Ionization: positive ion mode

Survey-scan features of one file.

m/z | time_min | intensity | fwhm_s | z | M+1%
201.016 | 0.52 | 1.6e1 | 11 | - | -
107.959 | 0.52 | 6.1e0 | 8 | - | -
241.886 | 0.52 | 1.9e1 | 6 | - | -
112.961 | 0.52 | 1.1e1 | 3 | - | -
111.030 | 0.52 | 8.1e0 | 5 | - | -
100.933 | 0.52 | 7.1e0 | 3 | - | -
102.960 | 0.52 | 5.1e0 | 5 | - | -
139.965 | 0.54 | 1.6e1 | 7 | - | -
102.019 | 0.56 | 5.1e0 | 5 | - | -
117.940 | 0.57 | 2.8e1 | 11 | - | -
106.993 | 0.57 | 5.1e0 | 5 | - | -
145.932 | 0.60 | 1.7e1 | 4 | - | -
100.935 | 0.61 | 6.5e0 | 5 | - | -
102.095 | 0.62 | 2.1e1 | 7 | - | -
185.988 | 0.63 | 1.8e1 | 8 | - | -
155.009 | 0.63 | 3.0e1 | 3 | - | -
143.964 | 0.63 | 2.9e1 | 9 | - | -
130.970 | 0.65 | 3.3e1 | 8 | - | -
155.007 | 0.67 | 2.9e1 | 3 | - | -
146.171 | 0.68 | 3.3e1 | 4 | - | -
160.991 | 0.68 | 9.1e0 | 5 | - | -
149.958 | 0.69 | 2.7e1 | 5 | - | -
601.813 | 0.69 | 1.1e1 | 4 | - | -
190.109 | 0.69 | 8.1e0 | 4 | - | -
100.029 | 0.70 | 4.3e1 | 5 | - | -
556.860 | 0.70 | 3.3e1 | 3 | - | -
105.007 | 0.70 | 3.0e1 | 4 | - | -
152.042 | 0.70 | 2.4e1 | 4 | - | -
172.070 | 0.70 | 2.2e1 | 4 | - | -
156.019 | 0.70 | 2.0e1 | 2 | - | -
536.905 | 0.70 | 1.1e1 | 3 | - | -
442.888 | 0.71 | 3.3e1 | 3 | - | -
133.004 | 0.71 | 3.1e1 | 2 | - | -
483.857 | 0.71 | 2.2e1 | 3 | - | -
116.994 | 0.71 | 2.0e1 | 3 | - | -
899.790 | 0.71 | 1.9e1 | 3 | - | -
500.890 | 0.71 | 1.7e1 | 3 | - | -
587.833 | 0.71 | 1.7e1 | 4 | - | -
204.982 | 0.71 | 1.2e1 | 2 | - | -
469.920 | 0.71 | 1.1e1 | 3 | - | -
117.951 | 0.72 | 3.5e1 | 4 | - | -
411.928 | 0.72 | 3.0e1 | 3 | - | -
588.818 | 0.72 | 1.8e1 | 4 | - | -
105.968 | 0.72 | 1.4e1 | 3 | - | -
134.002 | 0.72 | 6.3e0 | 4 | - | -
102.024 | 0.72 | 5.8e0 | 4 | - | -
301.904 | 0.73 | 3.7e1 | 4 | - | -
125.037 | 0.73 | 1.2e1 | 3 | - | -
939.585 | 0.78 | 3.2e1 | 3 | - | -
116.034 | 0.84 | 2.0e1 | 2 | - | -
120.070 | 0.85 | 4.4e1 | 3 | - | -
131.059 | 0.85 | 3.6e1 | 4 | - | -
434.922 | 0.85 | 2.0e1 | 4 | - | -
130.971 | 0.87 | 1.4e1 | 4 | - | -
203.061 | 0.88 | 3.8e1 | 3 | - | -
166.919 | 0.88 | 1.1e1 | 5 | - | -
117.077 | 0.92 | 3.2e1 | 2 | - | -
441.113 | 0.95 | 4.3e1 | 2 | - | -
115.041 | 0.95 | 3.1e1 | 2 | - | -
189.042 | 0.95 | 2.7e1 | 5 | - | -
134.051 | 0.96 | 3.4e1 | 5 | - | -
152.062 | 0.96 | 3.2e1 | 2 | - | -
462.195 | 0.96 | 2.9e1 | 4 | - | -
836.144 | 0.96 | 4.1e1 | 4 | - | -
777.140 | 0.97 | 3.0e1 | 4 | - | -
499.126 | 0.98 | 2.4e1 | 4 | - | -
494.019 | 0.99 | 2.2e1 | 4 | - | -
123.056 | 0.99 | 1.5e1 | 3 | - | -
138.056 | 0.99 | 1.3e1 | 3 | - | -
495.020 | 1.00 | 3.3e1 | 6 | - | -
161.097 | 1.00 | 2.3e1 | 3 | - | -
120.074 | 1.00 | 9.1e0 | 6 | - | -
276.001 | 1.02 | 4.5e1 | 4 | - | -
105.116 | 1.02 | 8.1e0 | 7 | - | -
530.059 | 1.03 | 2.4e1 | 2 | - | -
499.112 | 1.04 | 1.5e1 | 4 | - | -
285.919 | 1.04 | 1.2e1 | 4 | - | -
138.061 | 1.04 | 8.8e0 | 4 | - | -
205.956 | 1.05 | 3.3e1 | 10 | - | -
189.043 | 1.07 | 2.0e1 | 7 | - | -
155.005 | 1.07 | 9.1e0 | 5 | - | -
324.005 | 1.08 | 2.1e1 | 6 | - | -
543.141 | 1.09 | 4.4e1 | 4 | - | -
247.050 | 1.09 | 3.8e1 | 3 | - | -
385.091 | 1.09 | 6.1e0 | 5 | - | -
460.206 | 1.10 | 1.2e1 | 3 | - | -
261.051 | 1.10 | 1.2e1 | 3 | - | -
535.065 | 1.10 | 6.1e0 | 4 | - | -
321.969 | 1.11 | 4.3e1 | 5 | - | -
322.978 | 1.12 | 3.9e1 | 5 | - | -
157.020 | 1.12 | 2.8e1 | 6 | - | -
333.981 | 1.12 | 1.8e1 | 4 | - | -
139.041 | 1.12 | 1.5e1 | 4 | - | -
277.116 | 1.12 | 1.4e1 | 7 | - | -
163.067 | 1.12 | 6.1e0 | 3 | - | -
175.119 | 1.12 | 6.1e0 | 5 | - | -
128.953 | 1.12 | 1.0e1 | 4 | - | -
451.055 | 1.12 | 1.0e1 | 4 | - | -
145.053 | 1.12 | 6.3e0 | 4 | - | -
107.074 | 1.13 | 6.2e0 | 5 | - | -
146.103 | 1.15 | 5.1e0 | 3 | - | -
111.044 | 1.16 | 9.0e0 | 4 | - | -
405.988 | 1.16 | 8.1e0 | 4 | - | -
396.044 | 1.17 | 2.5e1 | 5 | - | -
102.095 | 1.17 | 1.9e1 | 10 | - | -
143.961 | 1.17 | 1.4e1 | 5 | - | -
115.041 | 1.18 | 1.9e1 | 3 | - | -
130.053 | 1.18 | 2.9e1 | 8 | - | -
396.037 | 1.21 | 2.6e1 | 7 | - | -
157.021 | 1.21 | 1.9e1 | 4 | - | -
322.092 | 1.21 | 1.4e1 | 4 | - | -
115.969 | 1.21 | 6.5e0 | 4 | - | -
131.931 | 1.21 | 6.1e0 | 4 | - | -
217.970 | 1.21 | 5.5e0 | 4 | - | -
128.956 | 1.22 | 2.2e1 | 5 | - | -
155.010 | 1.22 | 1.6e1 | 7 | - | -
101.024 | 1.22 | 9.1e0 | 11 | - | -
277.110 | 1.23 | 2.1e1 | 3 | - | -
143.034 | 1.23 | 1.7e1 | 6 | - | -
130.971 | 1.23 | 1.7e1 | 6 | - | -
114.977 | 1.24 | 1.4e1 | 5 | - | -
145.971 | 1.26 | 2.6e1 | 7 | - | -
173.964 | 1.27 | 1.0e1 | 5 | - | -
131.042 | 1.27 | 6.1e0 | 4 | - | -
543.061 | 1.28 | 1.8e1 | 6 | - | -
129.020 | 1.29 | 1.0e1 | 10 | - | -
189.043 | 1.29 | 2.6e1 | 2 | - | -
223.078 | 1.29 | 6.1e0 | 11 | - | -
118.942 | 1.29 | 6.1e0 | 5 | - | -
136.067 | 1.30 | 3.4e1 | 2 | - | -
219.096 | 1.30 | 1.6e1 | 3 | - | -
193.925 | 1.30 | 1.1e1 | 3 | - | -
175.118 | 1.30 | 8.1e0 | 3 | - | -
128.040 | 1.30 | 5.1e0 | 8 | - | -
259.969 | 1.31 | 1.3e1 | 5 | - | -
113.035 | 1.31 | 1.2e1 | 4 | - | -
148.065 | 1.32 | 2.0e1 | 10 | - | -
117.936 | 1.32 | 5.1e0 | 6 | - | -
157.016 | 1.34 | 1.6e1 | 10 | - | -
158.962 | 1.34 | 2.7e1 | 3 | - | -
143.040 | 1.34 | 2.6e1 | 4 | - | -
143.963 | 1.34 | 1.7e1 | 5 | - | -
227.011 | 1.35 | 1.2e1 | 5 | - | -
127.041 | 1.36 | 1.1e1 | 4 | - | -
182.976 | 1.36 | 1.0e1 | 4 | - | -
185.947 | 1.38 | 1.3e1 | 3 | - | -
139.996 | 1.38 | 6.1e0 | 4 | - | -
469.969 | 1.39 | 1.5e1 | 5 | - | -
358.972 | 1.39 | 8.2e0 | 8 | - | -
102.094 | 1.40 | 2.1e1 | 8 | - | -
115.044 | 1.40 | 1.3e1 | 7 | - | -
141.022 | 1.40 | 9.3e0 | 4 | - | -
396.048 | 1.40 | 1.6e1 | 7 | - | -
186.958 | 1.40 | 9.8e0 | 4 | - | -
155.008 | 1.41 | 2.3e1 | 4 | - | -
286.971 | 1.41 | 1.5e1 | 5 | - | -
114.970 | 1.41 | 9.1e0 | 5 | - | -
117.939 | 1.41 | 8.1e0 | 4 | - | -
322.089 | 1.42 | 2.6e1 | 6 | - | -
142.973 | 1.42 | 6.1e0 | 3 | - | -
104.058 | 1.43 | 2.9e1 | 3 | - | -
118.950 | 1.43 | 5.6e0 | 4 | - | -
152.057 | 1.44 | 1.0e1 | 4 | - | -
203.054 | 1.45 | 6.1e0 | 4 | - | -
229.989 | 1.45 | 6.1e0 | 4 | - | -
464.997 | 1.47 | 1.5e1 | 3 | - | -
408.004 | 1.47 | 1.4e1 | 2 | - | -
392.987 | 1.47 | 9.4e0 | 5 | - | -
134.044 | 1.47 | 7.1e0 | 4 | - | -
139.961 | 1.47 | 6.6e0 | 5 | - | -
227.021 | 1.48 | 4.4e1 | 3 | - | -
287.985 | 1.48 | 3.1e1 | 2 | - | -
187.030 | 1.48 | 2.7e1 | 2 | - | -
391.996 | 1.49 | 3.1e1 | 5 | - | -
322.589 | 1.49 | 2.5e1 | 6 | 2 | 51
130.024 | 1.50 | 2.0e1 | 3 | - | -
148.062 | 1.50 | 1.8e1 | 4 | - | -
396.002 | 1.50 | 1.6e1 | 3 | - | -
294.067 | 1.50 | 6.1e0 | 5 | - | -
230.995 | 1.51 | 4.5e1 | 5 | - | -
215.024 | 1.51 | 4.4e1 | 5 | - | -
229.162 | 1.51 | 3.5e1 | 4 | - | -
451.996 | 1.51 | 2.5e1 | 3 | - | -
683.929 | 1.51 | 2.3e1 | 3 | - | -
492.902 | 1.51 | 1.3e1 | 3 | - | -
263.968 | 1.51 | 3.5e1 | 5 | - | -
125.022 | 1.52 | 1.2e1 | 3 | - | -
127.042 | 1.53 | 8.1e0 | 3 | - | -
346.131 | 1.54 | 1.7e1 | 3 | - | -
175.111 | 1.54 | 1.5e1 | 3 | - | -
107.073 | 1.54 | 5.8e0 | 5 | - | -
346.870 | 1.54 | 5.1e0 | 6 | - | -
158.963 | 1.56 | 2.9e1 | 3 | - | -
116.074 | 1.56 | 7.1e0 | 5 | - | -
142.972 | 1.57 | 8.7e0 | 6 | - | -
128.037 | 1.57 | 5.1e0 | 4 | - | -
187.105 | 1.58 | 7.1e0 | 2 | - | -
153.042 | 1.59 | 1.7e1 | 4 | - | -
130.054 | 1.60 | 4.5e1 | 5 | - | -
118.943 | 1.60 | 5.8e0 | 4 | - | -
